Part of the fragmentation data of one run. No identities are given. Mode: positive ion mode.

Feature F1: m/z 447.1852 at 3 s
83.0505; 121 / 99.0450; 50 / 103.0403; 61 / 111.0443; 319 / 125.0243; 87 / 129.0562; 161 / 155.0702; 1000 / 156.0758; 113 / 169.0499; 207 / 173.0808; 448 / 215.0950; 284 / 217.1074; 297 / 231.0888; 70 / 447.1867; 347

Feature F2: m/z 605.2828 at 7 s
85.1170; 53 / 91.9243; 63 / 99.8695; 53 / 111.0455; 133 / 155.0701; 1000 / 156.0755; 104 / 173.0830; 396 / 217.1106; 405 / 218.1135; 66 / 561.2639; 74

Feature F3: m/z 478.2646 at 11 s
111.0450; 35 / 122.8746; 28 / 155.0703; 785 / 156.0750; 55 / 173.0834; 211 / 217.1105; 152 / 218.1126; 33 / 268.2043; 30 / 351.3735; 37 / 389.1833; 61 / 433.2059; 1000 / 434.2110; 285 / 478.2654; 618

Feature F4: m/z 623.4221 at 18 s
114.0915; 198 / 158.1174; 651 / 159.1209; 63 / 289.2118; 1000 / 290.2149; 182

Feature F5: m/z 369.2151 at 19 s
114.0916; 159 / 132.1019; 35 / 158.1175; 334 / 176.1281; 768 / 177.1316; 64 / 194.0942; 116 / 196.0910; 31 / 202.1437; 262 / 238.1203; 1000 / 239.1236; 131 / 240.1172; 272 / 289.2119; 259 / 290.2151; 42 / 369.2148; 153

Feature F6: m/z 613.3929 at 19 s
114.0916; 251 / 158.1175; 825 / 159.1209; 60 / 289.2118; 1000 / 290.2150; 142

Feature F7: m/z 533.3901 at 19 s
114.0916; 1000 / 115.0949; 67 / 158.1175; 560 / 159.1209; 49 / 245.1858; 380 / 246.1891; 55 / 289.2119; 756 / 290.2151; 135

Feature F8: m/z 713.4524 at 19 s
114.0916; 32 / 158.1175; 161 / 176.1281; 1000 / 177.1316; 91 / 202.1437; 238 / 203.1470; 27 / 289.2118; 200 / 290.2152; 36 / 333.2380; 37

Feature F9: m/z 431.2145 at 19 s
111.0443; 33 / 114.0916; 117 / 155.0702; 209 / 158.1175; 203 / 173.0809; 43 / 176.1280; 1000 / 177.1315; 106 / 202.1437; 405 / 203.1471; 53 / 217.1069; 31 / 289.2119; 117 / 290.2150; 22 / 300.1203; 68 / 431.2150; 98

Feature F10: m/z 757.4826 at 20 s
114.0915; 30 / 158.1176; 129 / 176.1281; 1000 / 177.1315; 93 / 202.1437; 240 / 203.1470; 27 / 220.1542; 37 / 289.2119; 184 / 290.2153; 31 / 333.2383; 50

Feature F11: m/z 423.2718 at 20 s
114.0916; 137 / 158.1175; 71 / 176.1280; 119 / 202.1437; 234 / 203.1471; 30 / 220.1542; 1000 / 221.1576; 132 / 246.1698; 73 / 289.2118; 33 / 381.1092; 90

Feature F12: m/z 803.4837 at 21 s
158.1175; 106 / 176.1281; 1000 / 177.1315; 97 / 202.1437; 240 / 203.1470; 26 / 289.2119; 185 / 290.2150; 29 / 333.2381; 92 / 334.2411; 20

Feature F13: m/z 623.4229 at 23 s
114.0916; 214 / 158.1175; 711 / 159.1210; 65 / 289.2119; 1000 / 290.2150; 178

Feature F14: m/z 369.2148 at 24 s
114.0916; 155 / 132.1019; 31 / 153.1072; 54 / 158.1175; 328 / 176.1281; 832 / 177.1315; 65 / 194.0942; 104 / 202.1437; 255 / 238.1202; 1000 / 239.1237; 150 / 240.1171; 254 / 289.2118; 289 / 290.2155; 50 / 369.2148; 184

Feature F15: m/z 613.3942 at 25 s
114.0916; 258 / 158.1175; 783 / 159.1210; 65 / 289.2119; 1000 / 290.2153; 144

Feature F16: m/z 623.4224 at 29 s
114.0916; 182 / 158.1175; 652 / 159.1212; 60 / 289.1671; 30 / 289.2119; 1000 / 290.2148; 197

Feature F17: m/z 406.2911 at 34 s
114.0916; 283 / 155.0723; 56 / 158.1176; 792 / 159.1212; 75 / 289.1674; 28 / 289.2119; 1000 / 290.2152; 217 / 389.1867; 34

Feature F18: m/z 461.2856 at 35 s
111.0456; 26 / 114.0916; 845 / 115.0958; 29 / 155.0705; 123 / 158.1175; 1000 / 159.1231; 74 / 173.0829; 27 / 217.1069; 216 / 218.1128; 31 / 219.0797; 69 / 289.2114; 115 / 329.1446; 86 / 461.2851; 256

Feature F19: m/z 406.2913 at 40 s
114.0916; 300 / 155.0724; 46 / 158.1175; 911 / 159.1209; 94 / 173.0832; 28 / 289.1664; 33 / 289.1816; 48 / 289.2119; 1000 / 290.2151; 208 / 389.1796; 59

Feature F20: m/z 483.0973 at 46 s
158.1175; 72 / 176.1283; 135 / 183.0132; 317 / 229.0345; 90 / 249.0598; 764 / 250.0618; 150 / 275.0390; 391 / 276.0412; 106 / 293.0497; 1000 / 294.0522; 195 / 337.0394; 307 / 338.0481; 78 / 355.0501; 453 / 356.0518; 117

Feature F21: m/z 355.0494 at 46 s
111.0454; 61 / 114.0929; 168 / 182.9996; 85 / 183.0132; 561 / 208.9953; 66 / 227.0066; 62 / 229.0380; 179 / 249.0627; 788 / 250.0658; 175 / 275.0399; 544 / 293.0510; 1000 / 294.0522; 286 / 337.0422; 173 / 355.0523; 143

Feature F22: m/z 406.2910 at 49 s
114.0916; 240 / 155.0723; 118 / 158.1175; 785 / 159.1209; 76 / 173.0809; 48 / 217.1104; 32 / 261.0306; 26 / 263.0224; 68 / 281.0386; 28 / 289.1668; 30 / 289.2118; 1000 / 290.2155; 185 / 335.0436; 76 / 389.1798; 112

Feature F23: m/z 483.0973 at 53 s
183.0132; 325 / 208.9925; 71 / 229.0350; 68 / 249.0599; 892 / 250.0619; 182 / 275.0389; 443 / 276.0412; 97 / 293.0497; 1000 / 294.0518; 247 / 311.0601; 106 / 337.0394; 371 / 338.0414; 86 / 355.0499; 459 / 356.0516; 118

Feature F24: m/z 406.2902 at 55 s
114.0916; 282 / 155.0701; 107 / 158.1174; 806 / 159.1212; 84 / 173.0833; 39 / 289.1670; 30 / 289.2117; 1000 / 290.2151; 194 / 389.1803; 94

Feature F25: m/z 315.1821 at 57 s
114.0916; 284 / 123.0918; 1000 / 124.0955; 92 / 149.0730; 91 / 158.1175; 314 / 167.1203; 435 / 175.0867; 112 / 176.0914; 93 / 186.1488; 106 / 193.0970; 327 / 216.1229; 258 / 229.1013; 139 / 255.0804; 526 / 273.0909; 251

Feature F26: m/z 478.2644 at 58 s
114.0926; 59 / 155.0726; 92 / 158.1179; 160 / 176.1280; 1000 / 177.1333; 56 / 202.1437; 202 / 203.0226; 142 / 204.0275; 45 / 221.0330; 131 / 289.2148; 28 / 331.0766; 96 / 332.0743; 135 / 333.0778; 28 / 433.2134; 58

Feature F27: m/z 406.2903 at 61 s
114.0916; 231 / 155.0700; 53 / 158.1175; 782 / 159.1208; 67 / 173.0808; 26 / 289.2118; 1000 / 290.2149; 191 / 389.1802; 40

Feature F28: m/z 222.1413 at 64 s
114.0916; 1000 / 137.9658; 149 / 149.0730; 263 / 155.0702; 240 / 155.9767; 794 / 156.9825; 222 / 158.1176; 407 / 174.9957; 154 / 177.9563; 509 / 193.0999; 137 / 199.0993; 168 / 200.9723; 622 / 205.1003; 220 / 206.0958; 163

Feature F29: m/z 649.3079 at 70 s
83.0505; 78 / 111.0455; 118 / 155.0703; 1000 / 162.8946; 55 / 173.0835; 226 / 217.1099; 306 / 386.0946; 60 / 541.2875; 83 / 649.3119; 194

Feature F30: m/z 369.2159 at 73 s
89.0605; 27 / 96.0438; 24 / 114.0915; 279 / 158.1176; 348 / 176.1282; 819 / 177.9886; 33 / 194.0959; 59 / 202.1469; 211 / 238.1202; 1000 / 239.1044; 31 / 239.1271; 152 / 240.1172; 294 / 289.2121; 332 / 290.2188; 36

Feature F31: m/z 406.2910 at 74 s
114.0915; 288 / 155.0723; 153 / 158.1175; 804 / 159.1212; 100 / 164.0712; 28 / 173.0833; 55 / 217.1093; 23 / 289.1816; 58 / 289.2118; 1000 / 290.2150; 183 / 389.1793; 141 / 390.1885; 22

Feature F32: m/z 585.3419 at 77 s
114.0916; 405 / 123.0918; 121 / 149.0721; 29 / 158.1197; 1000 / 159.1233; 82 / 193.1002; 206 / 219.0764; 349 / 220.0820; 30 / 245.1903; 70 / 341.1607; 475 / 342.1689; 67 / 585.3386; 339

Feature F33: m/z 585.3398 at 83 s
114.0916; 391 / 115.0958; 26 / 123.0918; 139 / 149.0731; 44 / 158.1175; 1000 / 159.1210; 88 / 193.0971; 211 / 219.0762; 293 / 220.0828; 37 / 245.1861; 77 / 341.1212; 25 / 341.1604; 448 / 342.1637; 121 / 585.3389; 352

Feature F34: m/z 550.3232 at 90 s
114.0916; 419 / 115.0960; 34 / 158.1175; 1000 / 159.1211; 162 / 219.0759; 328 / 220.0810; 29 / 288.0316; 27 / 306.1447; 197 / 307.1512; 25 / 550.3243; 172

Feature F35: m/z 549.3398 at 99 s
114.0916; 417 / 115.0948; 25 / 158.1175; 1000 / 159.1210; 99 / 549.3386; 307

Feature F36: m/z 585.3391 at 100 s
114.0916; 409 / 115.0948; 20 / 123.0918; 108 / 149.0708; 54 / 158.1175; 1000 / 159.1212; 102 / 193.0971; 180 / 219.0762; 333 / 220.0795; 45 / 245.1857; 76 / 341.1606; 484 / 342.1640; 100 / 585.3385; 321

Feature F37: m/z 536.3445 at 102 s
114.0915; 384 / 158.1174; 1000 / 159.1211; 116 / 219.0762; 939 / 220.0795; 131 / 245.1862; 100 / 292.1653; 327 / 293.1693; 82 / 536.3440; 375

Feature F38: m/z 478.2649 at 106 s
83.0506; 58 / 100.0764; 58 / 114.0929; 625 / 155.0705; 581 / 158.1175; 1000 / 173.0824; 79 / 217.1091; 75 / 235.0769; 213 / 384.6916; 61 / 433.2134; 360 / 470.0025; 62 / 478.2717; 223

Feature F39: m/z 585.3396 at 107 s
114.0916; 375 / 115.0950; 30 / 123.0918; 108 / 149.0709; 82 / 158.1175; 1000 / 159.1211; 93 / 193.0970; 223 / 219.0762; 307 / 220.0794; 43 / 245.1855; 58 / 305.1468; 115 / 341.1605; 417 / 342.1632; 90 / 585.3383; 297

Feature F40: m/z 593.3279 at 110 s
114.0916; 386 / 115.0963; 33 / 155.0725; 24 / 158.1175; 1000 / 159.1210; 94 / 289.2122; 77 / 593.3268; 163

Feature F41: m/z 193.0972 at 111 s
100.0534; 108 / 114.0915; 455 / 121.0764; 160 / 124.0760; 139 / 135.0441; 1000 / 137.1122; 383 / 143.1066; 202 / 149.0729; 879 / 149.1093; 196 / 158.1175; 259 / 170.9753; 158 / 175.0865; 569 / 177.0684; 163 / 193.1005; 729

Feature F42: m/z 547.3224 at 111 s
87.0446; 97 / 114.0916; 393 / 115.0947; 21 / 155.0702; 322 / 156.0735; 23 / 158.1175; 1000 / 159.1210; 94 / 303.1435; 149 / 304.1476; 25 / 547.3220; 257

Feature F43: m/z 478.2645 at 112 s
111.0449; 71 / 114.0929; 550 / 140.0695; 55 / 155.0701; 553 / 156.0757; 55 / 158.1174; 1000 / 173.0825; 90 / 217.1086; 86 / 227.2103; 59 / 235.0771; 381 / 257.0989; 598 / 289.0412; 68 / 433.2150; 290 / 434.2156; 59

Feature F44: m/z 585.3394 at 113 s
114.0916; 367 / 115.0950; 24 / 123.0918; 89 / 149.0709; 83 / 158.1175; 1000 / 159.1210; 90 / 193.0971; 214 / 194.1005; 21 / 219.0762; 285 / 220.0796; 37 / 245.1857; 70 / 341.1606; 390 / 342.1636; 93 / 585.3388; 288

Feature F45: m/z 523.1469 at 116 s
116.9637; 26 / 160.9921; 27 / 179.0001; 248 / 271.0260; 142 / 272.0294; 22 / 273.0643; 53 / 288.0287; 205 / 289.0365; 1000 / 290.0395; 151 / 291.0425; 77 / 291.0790; 23 / 306.0392; 37 / 307.0455; 27

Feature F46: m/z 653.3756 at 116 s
114.0916; 371 / 115.0951; 21 / 155.0702; 95 / 158.1175; 1000 / 159.1210; 92 / 173.0810; 41 / 175.0865; 275 / 176.0905; 30 / 193.0972; 48 / 219.1129; 28 / 222.1600; 32 / 303.1331; 21 / 409.1961; 45 / 653.3749; 280

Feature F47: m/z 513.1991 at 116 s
129.0542; 21 / 151.0341; 171 / 173.0186; 58 / 173.0832; 55 / 187.0106; 32 / 213.0239; 37 / 253.0590; 43 / 257.0498; 221 / 257.1037; 129 / 258.0517; 43 / 259.0750; 88 / 279.0813; 1000 / 280.0846; 144 / 385.0962; 59

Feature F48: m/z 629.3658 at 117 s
114.0917; 401 / 149.0730; 50 / 158.1175; 1000 / 159.1209; 87 / 167.1181; 70 / 193.0971; 525 / 194.1005; 75 / 219.0762; 140 / 245.1902; 53 / 385.1869; 216 / 386.1962; 50 / 629.3650; 304

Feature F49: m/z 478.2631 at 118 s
114.0930; 72 / 155.0706; 87 / 158.1174; 103 / 257.0745; 63 / 257.0991; 1000 / 258.1029; 158 / 433.2082; 91

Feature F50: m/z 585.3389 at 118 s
102.0918; 35 / 114.0916; 379 / 115.0948; 31 / 123.0918; 96 / 149.0709; 73 / 158.1175; 1000 / 159.1211; 85 / 193.0970; 201 / 219.0762; 300 / 220.0795; 37 / 245.1859; 54 / 341.1606; 400 / 342.1636; 99 / 585.3381; 263

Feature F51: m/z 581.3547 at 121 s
114.0916; 379 / 115.0948; 22 / 158.1175; 1000 / 159.1210; 85 / 175.0501; 46 / 193.0607; 87 / 193.0970; 55 / 219.0763; 70 / 237.0868; 669 / 238.0901; 100 / 245.1858; 99 / 319.1647; 57 / 337.1756; 49 / 581.3544; 393

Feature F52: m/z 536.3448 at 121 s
114.0916; 372 / 115.0950; 24 / 158.1175; 1000 / 159.1210; 114 / 175.0503; 25 / 219.0763; 947 / 220.0796; 150 / 245.1859; 69 / 292.1652; 404 / 293.1686; 71 / 463.2555; 30 / 536.3440; 366

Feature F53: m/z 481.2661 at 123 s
114.0916; 400 / 115.0949; 25 / 158.1176; 1000 / 159.1210; 94 / 193.0971; 261 / 194.1012; 24 / 237.0869; 875 / 238.0903; 118 / 245.1859; 108 / 481.2655; 331

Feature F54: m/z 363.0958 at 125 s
100.9915; 24 / 114.0916; 43 / 119.0018; 48 / 145.0192; 43 / 158.1178; 27 / 163.0277; 474 / 181.0382; 123 / 255.0538; 54 / 273.0642; 1000 / 274.0674; 126 / 291.0747; 374 / 292.0781; 52 / 317.0903; 176 / 318.0935; 28

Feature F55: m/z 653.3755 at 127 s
111.0443; 25 / 114.0916; 401 / 115.0948; 25 / 155.0702; 79 / 158.1175; 1000 / 159.1210; 87 / 173.0810; 52 / 175.0865; 309 / 176.0902; 37 / 193.0973; 52 / 219.1128; 24 / 303.1334; 30 / 409.1965; 56 / 653.3752; 244

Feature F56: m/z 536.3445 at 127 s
114.0916; 355 / 115.0949; 27 / 158.1175; 1000 / 159.1211; 104 / 175.0506; 29 / 219.0763; 939 / 220.0797; 136 / 245.1857; 73 / 292.1653; 418 / 293.1686; 83 / 463.2567; 31 / 536.3438; 340

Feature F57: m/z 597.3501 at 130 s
114.0916; 396 / 158.1175; 1000 / 159.1209; 86 / 175.0505; 38 / 193.0611; 52 / 193.0976; 44 / 219.0763; 312 / 220.0797; 36 / 237.0867; 181 / 245.1861; 78 / 277.1178; 82 / 353.1704; 219 / 354.1738; 47 / 597.3494; 283

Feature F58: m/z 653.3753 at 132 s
111.0442; 23 / 114.0916; 413 / 115.0950; 25 / 155.0703; 71 / 158.1175; 1000 / 159.1210; 92 / 173.0809; 44 / 175.0865; 316 / 176.0901; 36 / 193.0970; 52 / 219.1121; 24 / 303.1335; 28 / 409.1963; 51 / 653.3750; 295

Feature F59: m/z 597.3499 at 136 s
102.0915; 50 / 114.0916; 369 / 158.1175; 1000 / 159.1212; 84 / 193.0607; 53 / 193.0974; 43 / 219.0763; 286 / 237.0866; 205 / 238.0905; 35 / 245.1860; 93 / 277.1178; 74 / 353.1702; 225 / 354.1730; 46 / 597.3492; 345

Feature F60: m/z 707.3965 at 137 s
101.0600; 20 / 111.0443; 65 / 114.0915; 380 / 115.0951; 26 / 129.0548; 25 / 155.0701; 184 / 158.1175; 1000 / 159.1210; 100 / 173.0807; 108 / 185.0807; 33 / 217.1068; 37 / 229.1068; 54 / 707.3950; 306

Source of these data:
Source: Homo sapiens
Acquired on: Q Exactive
Preparation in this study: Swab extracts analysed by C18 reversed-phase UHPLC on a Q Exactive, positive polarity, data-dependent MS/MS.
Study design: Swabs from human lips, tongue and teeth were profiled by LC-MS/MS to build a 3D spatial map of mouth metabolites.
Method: C18 RP-UHPLC, Q Exactive, positive mode
Material: mouth swab
Project: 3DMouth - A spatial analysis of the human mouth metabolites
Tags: Human, Swab, Mouth, Teeth
